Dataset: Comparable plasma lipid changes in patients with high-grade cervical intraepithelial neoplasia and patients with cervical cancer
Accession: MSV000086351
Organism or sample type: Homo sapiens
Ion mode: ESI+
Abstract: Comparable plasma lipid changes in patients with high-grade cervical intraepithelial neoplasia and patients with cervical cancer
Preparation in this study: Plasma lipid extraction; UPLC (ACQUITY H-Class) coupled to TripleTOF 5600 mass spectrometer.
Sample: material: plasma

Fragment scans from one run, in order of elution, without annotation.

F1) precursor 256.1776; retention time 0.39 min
127.085 17
133.083 22
177.114 13
196.914 17
196.917 26
214.956 13
239.141 31
239.148 100
239.152 74
239.159 26
256.177 48

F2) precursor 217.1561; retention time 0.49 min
98.971 14
98.974 19
111.114 9
157.027 9
158.009 100
158.014 71
158.020 29
199.166 9

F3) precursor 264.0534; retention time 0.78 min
104.994 10
124.071 10
167.069 21
184.093 31
184.097 31
184.101 42
205.035 10
246.229 5
247.116 5
247.150 5
247.232 5
264.050 84
264.055 100

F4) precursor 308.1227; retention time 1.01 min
76.084 5
308.121 100

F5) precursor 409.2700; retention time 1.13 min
59.062 21
59.066 14
59.075 3
60.033 3
123.112 3
123.123 3
130.138 3
130.162 3
150.023 3
151.113 3
392.277 7
409.264 100
409.270 100

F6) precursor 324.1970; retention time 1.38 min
149.026 56
194.930 28
205.081 56
205.098 42
218.037 28
279.149 72
279.153 86
279.165 100
282.176 42

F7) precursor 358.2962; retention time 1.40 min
197.187 3
256.958 5
299.220 5
341.090 14
341.101 10
341.114 5
348.214 2
349.729 2
358.292 100
358.297 50

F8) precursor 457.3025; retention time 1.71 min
59.062 10
59.069 10
198.993 10
311.107 10
311.114 16
397.005 10
423.240 10
440.246 10
440.261 16
440.275 26
457.297 47
457.303 100
457.309 53

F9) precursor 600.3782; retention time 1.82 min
542.308 27
542.318 55
542.324 100
600.370 45
600.377 27
600.387 36

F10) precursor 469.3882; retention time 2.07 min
291.231 16
367.348 16
367.358 33
415.352 33
415.358 25
433.362 41
433.374 33
469.382 91
469.388 75
469.394 100

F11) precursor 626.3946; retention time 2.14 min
566.592 8
568.295 11
568.332 100
568.342 92
568.355 53
568.362 38
626.387 41

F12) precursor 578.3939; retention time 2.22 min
520.296 9
520.322 56
520.328 100
520.341 83
520.370 17
578.390 82
578.397 35

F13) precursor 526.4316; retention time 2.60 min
71.085 5
327.199 9
509.384 9
509.394 14
526.428 71
526.435 100

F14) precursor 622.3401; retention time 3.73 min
171.026 4
516.933 4
622.335 100
622.342 54

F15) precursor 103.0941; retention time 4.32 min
58.979 7
60.045 29
60.054 7
60.083 7
61.048 15
61.061 7
61.088 7
61.093 7
73.093 7
103.095 100
103.098 78

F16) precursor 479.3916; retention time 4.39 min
59.065 4
88.108 15
88.111 27
88.113 35
89.115 8
372.096 8
479.392 100

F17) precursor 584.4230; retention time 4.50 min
221.157 10
286.184 10
363.275 10
499.186 10
567.376 10
584.417 100
584.423 37

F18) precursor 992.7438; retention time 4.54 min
59.070 2
992.730 66
992.739 100
992.757 63

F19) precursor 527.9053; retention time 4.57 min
467.895 5
519.381 15
519.391 15
519.401 15
519.887 5
527.901 100

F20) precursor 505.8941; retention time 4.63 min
59.061 5
133.084 11
133.094 11
497.366 28
497.382 33
497.388 33
497.876 11
505.891 100
505.897 83

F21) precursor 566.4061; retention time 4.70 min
456.341 7
566.407 100

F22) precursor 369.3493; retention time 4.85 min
59.062 5
369.346 48
369.354 100

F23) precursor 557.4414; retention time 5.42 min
251.152 5
474.277 5
475.370 5
494.472 5
495.862 5
548.888 11
557.435 100
557.445 66

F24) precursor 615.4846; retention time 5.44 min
606.931 19
606.945 39
613.541 19
615.482 100
615.492 70

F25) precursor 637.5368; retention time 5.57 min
628.941 19
637.534 100
637.542 94

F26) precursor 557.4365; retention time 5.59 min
59.063 4
513.830 9
548.895 9
555.699 9
557.432 100
557.442 78

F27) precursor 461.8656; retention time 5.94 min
133.084 11
341.007 11
341.020 18
429.084 35
429.093 18
445.111 100
445.129 82
461.867 11

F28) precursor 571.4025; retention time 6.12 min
562.906 44
562.926 44
563.415 28
571.402 72
571.408 100

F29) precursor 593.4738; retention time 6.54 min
584.933 14
593.466 100
593.473 57

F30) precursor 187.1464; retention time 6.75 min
60.045 20
60.087 61
88.020 80
104.988 61
145.092 39
169.970 39
187.146 100

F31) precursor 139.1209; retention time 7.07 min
56.047 4
69.067 4
93.072 4
97.064 4
97.076 15
97.089 4
97.990 8
98.005 4
98.097 4
109.071 4
110.080 4
110.096 4
139.120 100

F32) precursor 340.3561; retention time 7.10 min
59.061 5
102.092 9
256.123 5
277.186 5
279.154 5
340.355 100

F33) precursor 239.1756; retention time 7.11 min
89.060 80
89.064 61
133.083 61
133.087 100
155.043 39
197.092 39
197.131 39

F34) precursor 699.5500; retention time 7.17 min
59.061 11
283.277 5
420.049 5
469.297 5
490.936 5
518.151 5
521.611 5
531.841 5
611.791 5
621.921 5
637.707 5
637.803 5
699.543 67
699.558 100

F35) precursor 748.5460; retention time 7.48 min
184.082 5
574.361 5
686.609 5
686.846 5
688.131 5
688.854 5
748.540 100

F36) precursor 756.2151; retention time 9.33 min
184.067 32
184.071 100

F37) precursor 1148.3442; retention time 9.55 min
758.552 44
758.560 40
758.572 44
780.516 41
780.528 34
780.540 55
780.548 48
780.556 54
780.571 37
781.559 23
1148.331 83
1148.345 63
1148.355 100

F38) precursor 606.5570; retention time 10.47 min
356.030 11
484.233 11
515.403 11
546.914 11
562.912 11
604.437 11
606.555 100

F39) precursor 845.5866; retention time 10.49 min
834.563 32
834.588 100
834.604 75
834.616 62
835.572 25
845.579 75
845.587 81
845.595 82

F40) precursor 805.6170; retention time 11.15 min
747.573 14
779.586 14
779.594 14
789.575 9
805.607 86
805.615 100
805.623 38

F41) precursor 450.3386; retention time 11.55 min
59.064 43
59.069 36
60.064 7
60.085 7
74.096 7
217.156 7
223.132 7
239.152 7
392.233 7
450.337 100

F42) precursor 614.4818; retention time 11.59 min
59.060 5
88.119 5
134.090 5
177.114 5
526.863 5
527.012 5
532.325 5
535.482 5
556.082 5
579.393 5
592.238 5
597.434 5
614.476 100
614.483 47

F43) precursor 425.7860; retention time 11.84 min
345.199 53
345.205 63
346.216 10
425.789 100

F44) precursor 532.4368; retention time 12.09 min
143.015 9
143.020 14
329.214 38
329.227 14
515.398 100
515.414 95
515.423 100
515.430 67
532.434 66
532.440 75

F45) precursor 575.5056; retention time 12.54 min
59.064 7
575.502 100

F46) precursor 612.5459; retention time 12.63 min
338.280 18
577.490 29
577.500 29
577.510 29
577.520 35
595.525 18
612.543 82
612.550 100

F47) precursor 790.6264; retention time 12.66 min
636.556 15
790.622 100
790.638 74

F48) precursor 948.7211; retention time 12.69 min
642.505 5
948.715 61
948.724 100

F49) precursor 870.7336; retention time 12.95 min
812.627 25
812.664 54
812.672 79
812.680 82
812.688 100
812.700 32
812.708 28
870.735 76

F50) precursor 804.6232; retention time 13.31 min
746.560 11
804.611 56
804.623 100
804.631 56

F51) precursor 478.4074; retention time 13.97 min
88.108 40
88.112 100
88.114 85
88.118 45
88.125 20
371.094 10
478.409 46

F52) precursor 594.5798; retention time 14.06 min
558.549 11
576.536 17
576.546 22
576.556 67
576.567 83
576.577 78
576.587 39
576.597 17
594.581 100

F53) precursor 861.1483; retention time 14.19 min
830.657 13
831.145 13
861.138 93
861.146 100
861.155 100

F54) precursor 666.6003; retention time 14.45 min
339.300 19
367.318 28
631.554 28
631.562 28
631.572 28
649.573 14
666.601 100
666.608 96

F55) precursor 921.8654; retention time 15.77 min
921.679 30
921.696 35
921.726 30
921.774 52
921.782 67
921.795 59
921.804 100
921.821 69
921.829 63
921.838 98
921.855 63
921.864 49
921.877 53
921.902 32

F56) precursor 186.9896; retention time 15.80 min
88.024 22
104.989 14
105.000 22
127.956 29
145.101 36
169.963 78
169.967 100
186.990 93

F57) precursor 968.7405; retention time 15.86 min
883.724 5
883.771 10
906.865 5
968.734 96
968.752 100

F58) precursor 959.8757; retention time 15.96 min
959.650 26
959.680 44
959.737 65
959.746 78
959.755 65
959.763 65
959.781 100
959.820 31
959.842 47
959.851 69
959.868 69
959.886 87
959.917 56
959.925 35

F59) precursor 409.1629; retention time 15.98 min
374.315 11
392.288 11
409.161 100
409.167 83

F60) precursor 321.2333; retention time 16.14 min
191.065 100
321.235 100

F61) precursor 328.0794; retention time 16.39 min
98.985 18
174.990 12
251.000 12
252.011 12
270.025 12
279.236 12
311.256 24
311.261 32
328.078 100

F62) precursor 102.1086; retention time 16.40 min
58.068 25
60.048 100
60.084 94
74.098 42
74.101 38

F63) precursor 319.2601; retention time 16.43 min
59.068 10
190.002 10
259.945 10
319.258 100
319.263 42

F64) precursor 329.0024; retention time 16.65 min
98.981 16
174.988 20
174.992 28
176.988 12
250.996 16
251.009 16
252.987 24
252.996 40
253.003 32
329.003 100

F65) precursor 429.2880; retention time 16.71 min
59.063 34
429.292 100

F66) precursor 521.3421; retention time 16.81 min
179.023 8
439.160 13
463.206 9
463.269 13
463.275 39
463.294 74
463.303 100
463.312 39
463.318 22
521.340 35
521.350 30

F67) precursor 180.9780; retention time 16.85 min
121.958 18
122.970 28
122.976 46
122.985 37
138.983 28
139.995 82
140.001 46
163.993 18
180.976 100

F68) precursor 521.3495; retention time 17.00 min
59.060 10
463.285 63
463.295 79
463.304 100
463.313 68
505.110 10
521.348 57

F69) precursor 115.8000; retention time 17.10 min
72.084 5
74.099 100

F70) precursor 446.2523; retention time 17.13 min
59.061 33
59.066 27
60.055 7
60.067 7
88.112 7
107.969 7
148.065 7
167.005 7
176.025 7
342.015 20
405.225 13
405.259 13
430.077 13
446.248 100

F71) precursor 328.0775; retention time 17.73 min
174.984 15
251.998 22
252.004 22
279.230 15
311.251 31
328.076 100

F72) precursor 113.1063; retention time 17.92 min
55.023 3
56.056 6
58.071 6
69.031 3
69.043 6
69.056 3
72.047 3
84.927 3
84.945 3
113.105 100
113.108 99

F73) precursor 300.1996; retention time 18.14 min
133.083 16
133.089 16
265.211 10
283.167 69
283.176 100
283.181 58
283.245 10
300.199 69

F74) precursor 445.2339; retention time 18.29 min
58.891 5
59.067 10
341.020 10
429.078 10
429.093 15
445.228 50
445.234 100

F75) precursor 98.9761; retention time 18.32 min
54.985 7
54.990 9
58.066 11
72.045 4
82.069 5
98.977 100
98.979 43

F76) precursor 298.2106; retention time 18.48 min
109.102 28
150.137 44
235.127 28
248.243 100
257.074 14
257.105 14
263.130 14
263.151 14
266.252 44
266.261 72

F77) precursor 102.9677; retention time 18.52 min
58.983 20
60.045 100
61.047 80
61.055 61
102.970 61

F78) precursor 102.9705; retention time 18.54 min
60.044 67
60.083 33
61.049 100
61.054 33
61.058 33
61.091 33

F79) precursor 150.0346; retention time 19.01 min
66.053 50
88.083 50
93.033 50
93.068 50
94.036 100
105.949 50
114.090 50
121.030 50
122.030 100
122.100 50
132.107 50

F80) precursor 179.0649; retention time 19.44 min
59.060 32
72.041 32
119.086 32
120.057 32
120.955 32
120.977 32
120.982 100
136.921 32
148.990 32
161.052 32
179.063 100
